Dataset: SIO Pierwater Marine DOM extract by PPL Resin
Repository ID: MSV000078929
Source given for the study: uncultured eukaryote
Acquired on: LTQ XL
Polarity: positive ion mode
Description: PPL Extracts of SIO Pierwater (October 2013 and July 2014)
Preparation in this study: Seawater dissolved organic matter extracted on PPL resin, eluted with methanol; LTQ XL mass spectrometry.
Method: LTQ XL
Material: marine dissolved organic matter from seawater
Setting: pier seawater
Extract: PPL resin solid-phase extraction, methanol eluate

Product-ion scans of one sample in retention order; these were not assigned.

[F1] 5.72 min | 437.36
strong (>30%): 393.314 405.229 419.331
medium (5-30%): 349.258 361.072 363.239 364.317 375.328 377.291 378.381 391.343 406.251 409.258 420.335

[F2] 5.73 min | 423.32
strong (>30%): 363.205 391.242 405.244
medium (5-30%): 319.302 335.298 347.355 349.273 361.314 377.443 379.341 387.366 392.268 406.273
weak (<5%): 395.313

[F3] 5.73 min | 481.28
strong (>30%): 421.334 449.241 463.304
medium (5-30%): 353.248 377.312 393.337 405.173 407.232 419.321 431.189 435.386 437.202 445.245 464.415

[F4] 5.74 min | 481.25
strong (>30%): 421.281 449.290 463.295
medium (5-30%): 353.270 377.265 393.230 405.379 407.279 419.237 431.193 435.347 437.301 445.309 462.542

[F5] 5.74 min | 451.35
strong (>30%): 391.337 407.305 419.204 433.276
medium (5-30%): 279.214 363.358 377.347 389.201 393.414 415.347 420.227 421.309 423.252 434.137

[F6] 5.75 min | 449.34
strong (>30%): 389.172 405.273 417.232 431.273
medium (5-30%): 345.276 361.192 374.781 375.459 387.324 391.400 403.297 413.149 418.269 419.385

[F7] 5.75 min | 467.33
strong (>30%): 407.281 435.227 449.255
medium (5-30%): 325.297 363.336 365.272 379.265 391.368 393.243 405.293 417.393 421.274 423.272 431.280

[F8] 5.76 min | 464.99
strong (>30%): 432.292 433.256 446.337 447.353
medium (5-30%): 361.273 377.348 389.330 391.277 403.261 404.435 405.332 420.268 421.281 429.404

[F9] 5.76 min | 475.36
strong (>30%): 431.429 443.265 457.329
medium (5-30%): 347.330 362.303 387.140 401.233 413.277 415.338 430.802 439.273 444.071 447.361 458.384

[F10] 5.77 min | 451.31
strong (>30%): 391.223 419.283 433.314
medium (5-30%): 347.283 363.242 377.190 389.340 392.305 405.328 407.218 415.272 420.354 423.367 434.286

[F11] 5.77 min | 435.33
strong (>30%): 375.344 391.285 403.221 404.281 417.210
medium (5-30%): 347.277 361.237 362.341 373.308 376.359 385.306 389.398 392.365 418.246

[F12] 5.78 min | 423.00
strong (>30%): 363.316 390.273 391.316 405.257
medium (5-30%): 347.321 349.308 361.408 362.296 373.270 377.266 378.369 379.268 387.328 404.272
